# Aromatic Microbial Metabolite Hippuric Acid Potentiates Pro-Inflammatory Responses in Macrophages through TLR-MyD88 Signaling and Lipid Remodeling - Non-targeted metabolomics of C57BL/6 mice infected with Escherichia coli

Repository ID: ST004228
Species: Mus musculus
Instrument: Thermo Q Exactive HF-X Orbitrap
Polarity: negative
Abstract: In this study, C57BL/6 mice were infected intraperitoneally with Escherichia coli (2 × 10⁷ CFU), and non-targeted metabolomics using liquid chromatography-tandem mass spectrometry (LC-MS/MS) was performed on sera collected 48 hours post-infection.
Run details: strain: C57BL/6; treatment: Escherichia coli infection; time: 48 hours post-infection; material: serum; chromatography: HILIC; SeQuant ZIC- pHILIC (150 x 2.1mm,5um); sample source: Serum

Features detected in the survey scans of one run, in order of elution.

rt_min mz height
16.11 83.725 3.6e5
16.11 100.218 3.4e5
16.11 73.727 3.3e5
16.11 234.917 3.2e5
16.11 83.726 3.2e5
16.11 767.415 3.1e5
16.11 256.927 2.7e5
16.11 389.878 2.6e5
16.11 601.807 2.6e5
16.11 100.219 2.6e5
16.11 303.909 2.4e5
16.11 719.263 2.4e5
16.13 298.906 1.2e6
16.13 314.900 1.1e6
16.13 526.829 6.1e5
16.13 190.955 3.7e5
16.13 696.772 3.2e5
16.13 860.049 3.0e5
16.13 802.739 2.9e5
16.13 732.427 2.0e5
16.13 404.870 2.0e5
16.15 167.961 7.6e5
16.15 228.925 5.9e5
16.15 100.988 4.7e5
16.15 386.859 3.0e5
16.15 280.895 2.5e5
16.15 162.943 2.4e5
16.16 162.963 5.4e5
16.16 188.934 4.7e5
16.16 100.983 4.1e5
16.16 84.991 2.4e5
16.16 166.961 2.0e5
16.18 178.934 3.2e6
16.18 228.958 9.9e5
16.18 190.944 7.4e5
16.18 587.799 6.4e5
16.18 640.781 5.6e5
16.18 162.957 5.2e5
16.18 302.903 5.0e5
16.18 102.990 4.8e5
16.18 673.767 4.7e5
16.18 461.838 4.6e5
16.18 726.749 4.4e5
16.18 693.763 3.8e5
16.18 746.746 3.6e5
16.18 167.991 3.3e5
16.18 699.749 2.1e5
16.20 408.855 2.8e6
16.20 355.873 2.4e6
16.20 522.807 1.6e6
16.20 375.869 1.6e6
16.20 628.771 9.2e5
16.20 145.979 9.0e5
16.20 620.784 7.3e5
16.20 487.819 6.1e5
16.20 500.824 5.0e5
16.20 434.837 4.9e5
16.20 567.802 4.8e5
16.20 840.700 4.6e5
16.20 593.784 2.7e5
16.20 409.357 2.4e5
16.20 534.816 2.4e5
16.20 701.750 2.3e5
16.20 144.979 2.3e5
16.20 186.972 2.0e5
16.22 456.835 2.5e6
16.22 86.975 2.4e6
16.22 72.970 1.3e6
16.22 78.959 9.9e5
16.22 562.799 7.5e5
16.22 595.785 4.7e5
16.22 381.855 4.6e5
16.22 401.851 4.5e5
16.22 734.736 4.1e5
16.22 302.891 3.5e5
16.22 454.833 3.2e5
16.22 648.768 3.1e5
16.22 394.860 2.6e5
16.22 689.741 2.5e5
16.22 356.375 2.5e5
16.22 495.806 2.1e5
16.22 458.833 2.1e5
16.24 363.860 9.3e5
16.24 284.898 8.8e5
16.24 383.856 6.2e5
16.24 122.970 4.5e5
16.24 372.878 4.4e5
16.24 575.789 3.6e5
16.24 328.888 3.6e5
16.24 469.824 3.5e5
16.24 409.838 3.1e5
16.24 462.820 3.0e5
16.24 681.753 3.0e5
16.24 552.788 2.9e5
16.24 601.771 2.9e5
16.24 856.675 2.6e5
16.24 750.709 2.3e5
16.24 636.759 2.1e5
16.26 288.896 1.6e6
16.26 472.809 1.4e6
16.26 538.781 8.8e5
16.26 222.924 7.5e5
16.26 380.852 7.0e5
16.26 644.746 5.0e5
16.26 446.823 4.7e5
16.26 516.799 3.6e5
16.26 486.816 3.0e5
16.26 314.880 2.9e5
16.26 477.811 2.4e5
16.26 503.793 2.3e5
16.26 389.842 2.0e5
16.28 366.844 3.8e6
16.28 93.035 3.8e6
16.28 432.816 3.6e6
16.28 198.905 1.9e6
16.28 157.123 1.6e6
16.28 424.829 8.3e5
16.28 266.914 7.0e5
16.28 340.859 6.2e5
16.28 371.847 4.9e5
16.28 180.932 4.9e5
16.28 578.773 4.1e5
16.28 462.798 3.5e5
16.28 660.720 2.9e5
16.28 594.747 2.5e5
16.28 442.824 2.3e5
16.28 766.684 2.2e5
16.28 474.806 2.0e5
16.30 200.942 2.8e6
16.30 234.895 1.6e6
16.30 274.887 1.5e6
16.30 488.783 7.9e5
16.30 554.754 5.9e5
16.30 440.803 3.3e5
16.30 388.852 3.3e5
16.30 532.773 2.9e5
16.30 318.877 2.4e5
16.30 484.779 2.0e5
16.30 410.834 2.0e5
16.30 417.825 2.0e5
16.31 382.818 2.3e6
16.31 154.915 2.2e6
16.31 448.790 1.9e6
16.31 304.870 1.1e6
16.31 384.816 5.1e5
16.31 356.833 5.0e5
16.31 570.729 4.3e5
16.31 504.757 4.3e5
16.31 396.825 3.7e5
16.31 450.788 3.5e5
16.33 162.948 2.3e6
16.33 86.975 1.9e6
16.33 161.957 1.5e6
16.33 464.764 1.4e6
16.33 156.952 1.3e6
16.33 412.799 3.6e5
16.33 466.762 3.5e5
16.33 404.826 3.1e5
16.33 586.703 3.0e5
16.33 548.747 3.0e5
16.33 160.945 2.1e5
16.33 478.771 2.1e5
16.35 238.859 2.8e6
16.35 143.108 2.1e6
16.35 398.792 1.6e6
16.35 290.861 8.7e5
16.35 194.908 8.6e5
16.35 296.895 5.5e5
16.35 400.790 4.5e5
16.35 520.731 3.4e5
16.35 602.677 3.2e5
16.35 252.905 3.0e5
16.35 564.721 2.5e5
16.35 442.782 2.2e5
16.35 494.745 2.1e5
16.37 320.844 1.8e6
16.37 480.738 1.1e6
16.37 282.888 6.7e5
16.37 116.962 4.9e5
16.37 160.953 4.1e5
16.37 322.842 3.8e5
16.37 334.851 3.0e5
16.37 382.844 2.3e5
16.39 420.800 6.9e5
16.39 372.807 4.3e5
16.39 458.756 3.8e5
16.39 482.736 3.3e5
16.39 160.953 3.1e5
16.39 536.705 2.6e5
16.39 580.695 2.2e5
16.41 358.800 3.2e6
16.41 414.766 1.4e6
16.41 428.773 2.7e5
16.43 260.906 4.0e6
16.43 496.712 1.0e6
16.43 74.968 7.6e5
16.43 118.964 4.4e5
16.43 360.862 3.5e5
16.43 172.926 3.5e5
16.43 596.669 3.0e5
16.43 618.651 2.3e5
16.45 216.916 1.9e6
16.45 177.931 1.4e6
16.45 97.984 5.4e5
16.45 116.957 4.7e5
16.45 416.764 4.6e5
16.45 498.710 3.8e5
16.45 634.625 2.5e5
16.46 336.818 4.0e6
16.46 200.903 1.8e6
16.46 86.975 1.8e6
16.46 298.862 1.5e6
16.46 101.061 1.5e6
16.46 183.965 7.1e5
16.46 350.825 6.5e5
16.46 398.818 5.7e5
16.46 242.895 5.4e5
16.46 300.860 3.1e5
16.46 210.882 2.6e5
16.46 179.930 2.5e5
16.48 250.869 2.0e6
16.48 115.076 1.4e6
16.48 254.872 6.7e5
16.48 252.867 3.0e5
16.48 218.914 2.8e5
16.48 272.892 2.5e5
16.48 444.747 2.4e5
16.50 84.009 3.4e6
16.50 374.773 3.3e6
16.50 91.022 2.4e6
16.50 430.740 1.4e6
16.50 436.774 1.2e6
16.50 312.869 1.0e6
16.50 119.002 9.0e5
16.50 214.911 7.3e5
16.50 514.684 5.5e5
16.50 240.858 3.6e5
16.50 612.643 3.3e5
16.50 199.909 2.9e5
16.50 552.679 2.6e5
16.50 614.641 2.5e5
16.50 174.952 2.4e5
16.50 156.940 2.2e5
16.52 219.175 4.0e6
16.52 512.686 1.1e6
16.52 141.974 8.7e5
16.52 306.835 8.5e5
16.52 388.781 6.3e5
16.52 474.730 4.7e5
16.52 536.731 3.3e5
16.52 450.781 2.4e5
16.56 116.962 3.3e5
16.56 174.953 2.8e5
16.58 86.975 2.0e6
16.58 488.737 2.2e5
16.60 526.693 2.6e5
16.60 564.649 2.0e5
16.63 121.029 1.3e6
16.65 157.123 1.6e6
16.65 76.970 3.1e5
16.67 100.986 1.4e6
16.67 502.745 2.4e5
16.67 510.719 2.3e5
16.69 116.929 1.0e6
16.71 464.789 4.0e5
16.73 426.833 4.8e5
16.73 486.771 2.9e5
16.77 78.959 9.4e5
16.77 174.952 3.7e5
16.79 73.029 6.1e5
16.79 448.815 5.7e5
16.81 143.108 1.9e6
16.81 234.895 6.4e5
16.81 274.887 3.9e5
16.81 156.944 2.5e5
16.82 157.123 1.7e6
16.84 121.029 1.4e6
16.84 87.045 9.8e5
16.84 432.841 4.9e5
16.86 96.970 9.5e5
16.86 410.859 7.6e5
16.86 73.029 5.9e5
16.86 388.877 5.8e5
16.86 586.824 3.5e5
16.88 115.076 1.5e6
16.88 608.806 2.3e5
16.90 218.921 3.8e5
16.92 196.939 3.5e6
16.92 138.020 2.6e6
16.92 78.959 1.2e6
16.96 219.175 3.9e6
16.96 194.906 1.9e6
16.96 157.123 1.6e6
16.96 174.959 1.2e6
16.96 174.962 4.8e5
16.96 564.842 3.0e5
16.96 416.867 2.7e5
16.96 236.931 2.6e5
16.96 258.913 2.2e5
16.98 84.009 3.3e6
16.98 191.020 2.4e6
16.98 121.029 1.4e6
16.98 87.045 9.0e5
17.00 93.035 3.2e6
17.00 101.061 1.3e6
17.00 394.885 7.6e5
17.00 94.990 6.1e5
17.00 94.993 5.4e5
17.00 174.952 5.4e5
17.03 96.970 9.3e5
17.05 194.906 1.9e6
17.07 84.009 2.9e6
17.11 101.061 1.3e6
17.13 143.108 1.8e6
17.13 157.123 1.6e6
17.13 101.061 1.3e6
17.15 86.975 2.2e6
17.20 84.009 3.2e6
17.20 116.929 2.2e6
17.20 157.123 1.6e6
17.20 121.029 1.5e6
17.20 171.139 7.6e5
17.20 570.849 4.9e5
17.22 93.035 3.1e6
17.22 372.903 2.0e6
17.22 94.993 6.2e5
17.26 234.924 2.1e6
17.28 78.959 1.2e6
17.30 219.175 4.0e6
17.30 93.035 3.5e6
17.30 196.939 3.2e6
17.30 138.020 2.7e6
17.30 121.029 1.5e6
17.30 115.076 1.5e6
17.32 143.108 2.0e6
17.32 394.873 2.7e5
17.34 234.936 1.1e6
17.34 96.970 9.6e5
17.34 94.991 5.7e5
17.34 76.970 2.6e5
17.36 84.009 3.3e6
17.36 116.928 2.1e6
17.36 194.906 2.1e6
17.36 87.045 1.0e6
17.36 174.953 5.6e5
17.37 73.029 6.0e5
17.39 89.024 5.9e5
17.41 78.959 1.2e6
17.43 174.952 5.3e5
17.47 138.020 2.7e6
17.47 121.029 1.5e6
17.49 93.035 3.2e6
17.49 86.975 2.2e6
17.49 157.123 1.6e6
17.49 96.970 1.0e6
17.49 94.990 5.2e5
17.51 174.961 5.4e5
17.51 200.953 2.3e5
17.53 191.020 2.2e6
17.53 94.993 7.0e5
17.56 157.123 1.7e6
17.56 121.029 1.4e6
17.56 96.970 9.7e5
17.60 101.061 1.4e6
17.62 94.993 7.5e5
17.64 143.108 1.8e6
17.66 219.175 3.9e6
17.66 93.035 3.2e6
17.66 84.009 3.1e6
17.66 196.939 3.0e6
17.66 157.123 1.7e6
17.68 191.020 2.2e6
17.68 548.867 1.1e6
17.70 194.906 2.2e6
17.70 256.872 4.1e5
17.74 86.975 2.2e6
17.75 196.939 2.9e6
17.77 101.061 1.3e6
17.77 94.993 7.5e5
17.79 334.849 4.7e5
17.81 116.928 2.4e6
17.81 191.020 2.1e6
17.81 272.888 4.5e5
17.81 276.880 2.6e5
17.83 78.959 1.1e6
17.85 87.045 9.8e5
17.87 86.975 2.1e6
17.87 96.970 9.6e5
17.89 174.953 5.5e5
17.91 78.959 1.1e6
17.91 175.960 8.5e5
17.94 84.009 3.4e6
17.96 191.020 2.1e6
17.96 115.076 1.4e6
17.96 89.024 5.7e5
17.98 78.959 1.2e6
18.00 121.029 1.4e6
18.00 351.924 3.2e5
18.02 196.939 2.5e6
18.02 94.993 8.7e5
